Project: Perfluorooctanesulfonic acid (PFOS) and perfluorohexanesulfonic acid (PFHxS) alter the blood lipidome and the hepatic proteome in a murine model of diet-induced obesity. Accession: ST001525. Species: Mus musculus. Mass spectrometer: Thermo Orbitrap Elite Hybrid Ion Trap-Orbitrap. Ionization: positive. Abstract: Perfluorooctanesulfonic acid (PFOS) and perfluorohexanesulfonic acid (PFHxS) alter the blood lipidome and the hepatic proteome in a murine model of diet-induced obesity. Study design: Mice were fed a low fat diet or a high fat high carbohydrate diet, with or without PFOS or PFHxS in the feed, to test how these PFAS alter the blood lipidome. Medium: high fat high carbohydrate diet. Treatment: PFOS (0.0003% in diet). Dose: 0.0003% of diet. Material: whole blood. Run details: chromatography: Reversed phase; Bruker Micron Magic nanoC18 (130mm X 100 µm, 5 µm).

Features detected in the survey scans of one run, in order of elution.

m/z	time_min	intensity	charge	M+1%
471.102	2.69	1.2e4	-	-
446.029	2.69	5.2e3	-	-
386.007	2.76	1.1e4	-	-
514.107	2.76	9.3e3	-	-
441.297	2.76	6.3e3	1	29
363.162	2.76	5.8e3	-	-
370.957	2.76	3.7e3	-	-
407.189	2.76	3.4e3	-	-
392.024	2.84	1.4e4	-	-
398.041	2.84	8.0e3	-	-
353.013	2.84	7.3e3	-	-
376.974	2.84	7.0e3	-	-
400.985	2.84	6.8e3	-	-
362.076	2.84	3.9e3	-	-
409.968	2.84	3.5e3	-	-
350.076	2.84	2.9e3	-	-
430.996	2.84	2.0e3	-	-
425.018	2.91	9.2e3	-	-
431.035	2.91	8.9e3	1	30
415.985	2.91	7.9e3	-	-
361.025	2.91	7.3e3	-	-
495.063	2.91	6.6e3	-	-
396.019	2.91	3.9e3	-	-
357.013	2.91	2.5e3	-	-
415.273	2.91	2.4e3	-	-
855.205	2.99	2.9e4	1	77
610.183	2.99	2.6e4	1	40
1072.306	2.99	2.3e4	1	101
469.098	2.99	1.6e4	1	24
1078.261	2.99	1.1e4	1	83
1077.261	2.99	9.8e3	-	-
758.220	2.99	7.3e3	1	62
542.120	2.99	6.8e3	-	-
834.219	2.99	6.6e3	1	64
1146.325	2.99	5.3e3	1	90
1220.343	2.99	5.1e3	1	120
684.202	2.99	5.0e3	1	39
924.269	2.99	4.5e3	1	80
615.138	2.99	4.4e3	1	50
543.117	2.99	4.3e3	-	-
